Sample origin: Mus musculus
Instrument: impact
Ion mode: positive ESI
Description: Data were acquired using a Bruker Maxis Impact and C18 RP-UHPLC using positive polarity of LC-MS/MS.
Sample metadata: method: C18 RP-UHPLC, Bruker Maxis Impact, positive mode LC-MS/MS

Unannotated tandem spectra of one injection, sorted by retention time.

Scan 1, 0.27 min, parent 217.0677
- mz:84.0439 int:4
- mz:93.0552 int:3
- mz:110.0603 int:3
- mz:111.0312 int:2
- mz:120.0428 int:3
- mz:121.0502 int:11
- mz:122.0584 int:8
- mz:123.0590 int:2
- mz:138.0549 int:27
- mz:139.0594 int:3
- mz:156.0645 int:6
- mz:203.0245 int:100
- mz:204.0279 int:9

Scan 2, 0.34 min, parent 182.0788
- mz:91.0534 int:100
- mz:92.0570 int:4
- mz:95.0483 int:37
- mz:103.0531 int:3
- mz:105.0442 int:3
- mz:107.0479 int:24
- mz:109.0635 int:5
- mz:117.0569 int:2
- mz:118.0637 int:10
- mz:119.0478 int:66
- mz:120.0510 int:5
- mz:123.0427 int:51
- mz:124.0459 int:3
- mz:136.0737 int:78
- mz:137.0765 int:5
- mz:147.0423 int:7

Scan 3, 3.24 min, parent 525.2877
- mz:70.0666 int:4
- mz:86.0969 int:7
- mz:110.0697 int:3
- mz:136.0763 int:11
- mz:143.1174 int:4
- mz:159.0863 int:3
- mz:187.1096 int:4
- mz:203.1009 int:6
- mz:244.1635 int:10
- mz:255.1462 int:4
- mz:315.1706 int:3
- mz:441.1828 int:3
- mz:470.2676 int:4
- mz:523.2438 int:3
- mz:525.2861 int:100

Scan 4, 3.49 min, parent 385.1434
- mz:110.0731 int:3
- mz:120.0808 int:10
- mz:124.0775 int:11
- mz:162.0905 int:5
- mz:180.1016 int:100
- mz:181.1017 int:9
- mz:182.1083 int:3
- mz:220.0588 int:3

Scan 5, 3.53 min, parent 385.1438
- mz:107.0496 int:3
- mz:124.0757 int:19
- mz:138.0913 int:2
- mz:180.1018 int:100
- mz:181.1042 int:9
- mz:220.1321 int:11
- mz:237.1603 int:5
- mz:303.1701 int:7

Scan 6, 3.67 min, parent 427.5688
- mz:84.0824 int:3
- mz:86.0964 int:3
- mz:110.0681 int:3
- mz:120.0802 int:21
- mz:126.0888 int:3
- mz:129.1017 int:12
- mz:138.0935 int:3
- mz:147.1162 int:2
- mz:162.0923 int:6
- mz:180.1021 int:100
- mz:181.1050 int:7
- mz:207.1121 int:12
- mz:215.1365 int:5
- mz:244.1297 int:4
- mz:244.1666 int:7
- mz:249.1222 int:3
- mz:334.1401 int:2
- mz:343.1970 int:2

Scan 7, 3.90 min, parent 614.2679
- mz:126.0224 int:8
- mz:148.0037 int:25
- mz:187.1086 int:6
- mz:318.1807 int:8
- mz:337.2526 int:24
- mz:395.2546 int:18
- mz:462.2668 int:100
- mz:463.2703 int:24
- mz:464.2698 int:7
- mz:480.2740 int:18
- mz:484.2491 int:32
- mz:498.2930 int:8
- mz:500.2121 int:6
- mz:502.2587 int:24
- mz:520.2706 int:28
- mz:521.2700 int:6
- mz:536.2335 int:20
- mz:537.2372 int:7

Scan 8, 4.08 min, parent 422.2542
- mz:85.0299 int:3
- mz:120.0799 int:2
- mz:131.0028 int:3
- mz:137.0957 int:3
- mz:144.1029 int:3
- mz:165.0908 int:100
- mz:166.0937 int:12
- mz:169.0828 int:2
- mz:171.1153 int:2
- mz:243.1331 int:3
- mz:261.1490 int:3
- mz:295.1448 int:5
- mz:351.2299 int:2
- mz:422.2556 int:16

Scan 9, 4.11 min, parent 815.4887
- mz:203.1372 int:22
- mz:215.1384 int:26
- mz:229.1170 int:27
- mz:254.1507 int:61
- mz:272.1607 int:96
- mz:342.2011 int:21
- mz:357.2487 int:78
- mz:385.2444 int:100
- mz:399.2245 int:36
- mz:470.3332 int:27
- mz:482.2571 int:22
- mz:498.3294 int:39
- mz:500.2697 int:43
- mz:595.3478 int:27
- mz:613.3560 int:72
- mz:614.3575 int:29
- mz:726.4401 int:36
- mz:815.4879 int:95

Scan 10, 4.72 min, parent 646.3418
- mz:86.0973 int:5
- mz:180.1032 int:9
- mz:206.0777 int:7
- mz:215.1397 int:100
- mz:216.1408 int:11
- mz:258.1088 int:10
- mz:260.1052 int:7
- mz:277.1200 int:7
- mz:308.1071 int:6
- mz:328.2255 int:7
- mz:349.1405 int:5
- mz:389.1483 int:5
- mz:390.1531 int:6
- mz:460.1904 int:5
- mz:519.1945 int:5
- mz:536.2148 int:6
- mz:573.2749 int:10
- mz:644.0088 int:8

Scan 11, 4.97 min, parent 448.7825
- mz:81.0709 int:5
- mz:133.1012 int:8
- mz:135.1158 int:5
- mz:147.1188 int:5
- mz:159.1178 int:13
- mz:161.1299 int:6
- mz:171.1139 int:5
- mz:193.1228 int:5
- mz:195.1368 int:9
- mz:201.1666 int:5
- mz:355.2641 int:17
- mz:410.2546 int:5
- mz:411.2164 int:7
- mz:429.2319 int:30
- mz:430.2369 int:10
- mz:446.2773 int:5
- mz:446.7775 int:4
- mz:447.2421 int:100

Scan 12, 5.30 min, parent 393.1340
- mz:107.0491 int:3
- mz:179.0337 int:100
- mz:180.0370 int:9
- mz:197.0442 int:3
- mz:229.1336 int:11
- mz:271.1464 int:3
- mz:288.1450 int:3
- mz:289.1546 int:12
- mz:299.0920 int:9
- mz:300.0951 int:2

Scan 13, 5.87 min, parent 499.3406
- mz:149.0963 int:11
- mz:179.0345 int:6
- mz:191.0333 int:61
- mz:209.0445 int:10
- mz:217.0492 int:4
- mz:285.0755 int:32
- mz:299.0947 int:8
- mz:303.0862 int:4
- mz:311.0919 int:38
- mz:405.1331 int:28
- mz:406.1433 int:7
- mz:479.2942 int:7
- mz:497.3257 int:10
- mz:499.3383 int:100

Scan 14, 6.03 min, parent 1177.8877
- mz:339.2682 int:5
- mz:357.2791 int:100
- mz:358.2824 int:25
- mz:359.2859 int:3
- mz:375.2895 int:14
- mz:376.2927 int:4
- mz:785.5934 int:7
- mz:786.5955 int:4

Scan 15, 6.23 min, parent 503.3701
- mz:457.2365 int:4
- mz:485.3606 int:30
- mz:486.3651 int:12
- mz:500.3384 int:18
- mz:501.3507 int:26
- mz:503.3712 int:100

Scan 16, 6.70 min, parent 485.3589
- mz:149.0922 int:4
- mz:485.3593 int:100

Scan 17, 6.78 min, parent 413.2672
- mz:189.1288 int:9
- mz:255.2322 int:9
- mz:312.2904 int:13
- mz:337.2078 int:8
- mz:355.2182 int:8
- mz:371.2122 int:6
- mz:413.2665 int:100

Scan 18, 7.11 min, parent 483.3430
- mz:81.0710 int:4
- mz:149.0947 int:3
- mz:310.3097 int:3
- mz:341.3049 int:11
- mz:342.3102 int:5
- mz:481.3238 int:5
- mz:483.3448 int:100

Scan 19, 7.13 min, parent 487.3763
- mz:484.3466 int:8
- mz:485.3593 int:12
- mz:487.3755 int:100

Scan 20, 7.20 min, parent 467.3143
- mz:149.0954 int:100
- mz:150.0994 int:16
- mz:393.1937 int:5
- mz:403.1769 int:4
- mz:464.3076 int:4
- mz:465.3263 int:3
- mz:467.3105 int:30

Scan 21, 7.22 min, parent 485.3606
- mz:483.3322 int:5
- mz:485.3606 int:100

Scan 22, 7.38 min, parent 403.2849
- mz:123.0815 int:6
- mz:151.0750 int:100
- mz:152.0793 int:11
- mz:177.0922 int:7
- mz:191.1066 int:21
- mz:192.1094 int:3
- mz:205.1210 int:8

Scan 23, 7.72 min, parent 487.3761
- mz:263.0452 int:33
- mz:303.1869 int:5
- mz:307.2649 int:6
- mz:319.1100 int:84
- mz:320.1164 int:19
- mz:375.1718 int:100
- mz:376.1776 int:34
- mz:393.1895 int:5
- mz:431.2350 int:16
- mz:432.2275 int:5
- mz:469.3668 int:66
- mz:470.3627 int:20
- mz:471.3678 int:5
- mz:485.2484 int:6
- mz:485.3337 int:24
- mz:485.3618 int:30
- mz:487.3739 int:63

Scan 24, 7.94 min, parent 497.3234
- mz:442.2271 int:3
- mz:495.3513 int:4
- mz:497.3246 int:100

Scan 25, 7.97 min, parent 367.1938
- mz:197.0516 int:6
- mz:268.3038 int:8
- mz:317.2002 int:6
- mz:324.3293 int:5
- mz:338.2368 int:11
- mz:367.1942 int:100

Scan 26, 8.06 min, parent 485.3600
- mz:187.0694 int:1
- mz:321.2764 int:16
- mz:322.2780 int:3
- mz:483.3493 int:3
- mz:485.3589 int:100

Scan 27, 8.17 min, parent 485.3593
- mz:187.0371 int:55
- mz:188.0406 int:6
- mz:319.2638 int:4
- mz:321.2706 int:33
- mz:322.2829 int:6
- mz:453.3727 int:9
- mz:483.3813 int:46
- mz:485.3608 int:100

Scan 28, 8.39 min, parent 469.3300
- mz:172.0524 int:5
- mz:187.0363 int:100
- mz:188.0401 int:12
- mz:189.0419 int:2
- mz:205.0491 int:3
- mz:305.2848 int:2
- mz:319.2588 int:13
- mz:341.3058 int:3
- mz:368.3478 int:2
- mz:467.3117 int:2
- mz:469.3281 int:34

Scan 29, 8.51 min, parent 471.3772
- mz:140.0665 int:5
- mz:187.0360 int:58
- mz:469.3251 int:12
- mz:471.3792 int:100

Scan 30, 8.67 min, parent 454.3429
- mz:151.0727 int:10
- mz:165.0906 int:8
- mz:172.0473 int:17
- mz:177.0929 int:5
- mz:190.0592 int:6
- mz:305.2793 int:9
- mz:454.3408 int:100

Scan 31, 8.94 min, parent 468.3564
- mz:186.0634 int:16
- mz:187.0677 int:3
- mz:204.0762 int:3
- mz:305.2837 int:7
- mz:306.2843 int:3
- mz:468.3583 int:100

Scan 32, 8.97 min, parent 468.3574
- mz:186.0643 int:18
- mz:305.2802 int:7
- mz:306.2824 int:5
- mz:468.3573 int:100

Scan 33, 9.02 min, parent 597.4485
- mz:131.0874 int:1
- mz:189.1266 int:2
- mz:205.1197 int:3
- mz:208.1064 int:1
- mz:219.1355 int:1
- mz:247.1310 int:2
- mz:259.2068 int:1
- mz:261.1496 int:1
- mz:316.2016 int:3
- mz:317.2067 int:4
- mz:318.2155 int:8
- mz:319.2220 int:4
- mz:350.2068 int:1
- mz:579.4363 int:1
- mz:581.4512 int:1
- mz:594.4142 int:1
- mz:595.4333 int:52
- mz:597.4490 int:100

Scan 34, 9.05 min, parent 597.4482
- mz:137.1333 int:4
- mz:316.2011 int:5
- mz:317.2083 int:3
- mz:318.2178 int:6
- mz:319.2287 int:5
- mz:595.4330 int:58
- mz:597.4481 int:100

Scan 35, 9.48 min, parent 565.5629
- mz:281.2922 int:19
- mz:282.2791 int:77
- mz:283.2839 int:18
- mz:299.3056 int:13
- mz:300.3071 int:5
- mz:309.3245 int:10
- mz:310.3101 int:100
- mz:311.3137 int:22
- mz:327.3365 int:23
- mz:565.5612 int:8

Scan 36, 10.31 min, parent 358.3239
- mz:161.0958 int:8
- mz:203.1426 int:13
- mz:205.1596 int:6
- mz:217.1610 int:4
- mz:219.1747 int:100
- mz:220.1801 int:10
- mz:273.2199 int:16
- mz:343.2994 int:24

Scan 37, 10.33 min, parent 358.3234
- mz:115.9643 int:5
- mz:161.0946 int:5
- mz:161.1337 int:4
- mz:163.1132 int:6
- mz:203.1444 int:17
- mz:205.1622 int:5
- mz:217.1628 int:8
- mz:219.1743 int:100
- mz:220.1767 int:15
- mz:259.2030 int:5
- mz:273.2243 int:7
- mz:343.2988 int:16
- mz:344.3025 int:5

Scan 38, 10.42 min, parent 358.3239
- mz:161.0934 int:7
- mz:161.1313 int:2
- mz:162.0985 int:2
- mz:163.1087 int:4
- mz:203.1435 int:16
- mz:204.1474 int:3
- mz:205.1577 int:5
- mz:217.1570 int:5
- mz:219.1736 int:100
- mz:220.1796 int:10
- mz:221.1776 int:2
- mz:273.2225 int:12
- mz:274.2268 int:3
- mz:301.2538 int:2
- mz:343.2985 int:17
- mz:344.3024 int:4

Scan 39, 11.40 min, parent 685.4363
- mz:685.3253 int:1
- mz:685.4357 int:100

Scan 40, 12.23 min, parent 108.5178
- mz:57.9372 int:94
- mz:72.9371 int:42
- mz:87.0046 int:18
- mz:88.0050 int:41
- mz:90.9465 int:33
- mz:92.9490 int:24
- mz:97.0102 int:52
- mz:99.9478 int:100
- mz:101.9496 int:50
- mz:102.9541 int:35
- mz:106.0149 int:48
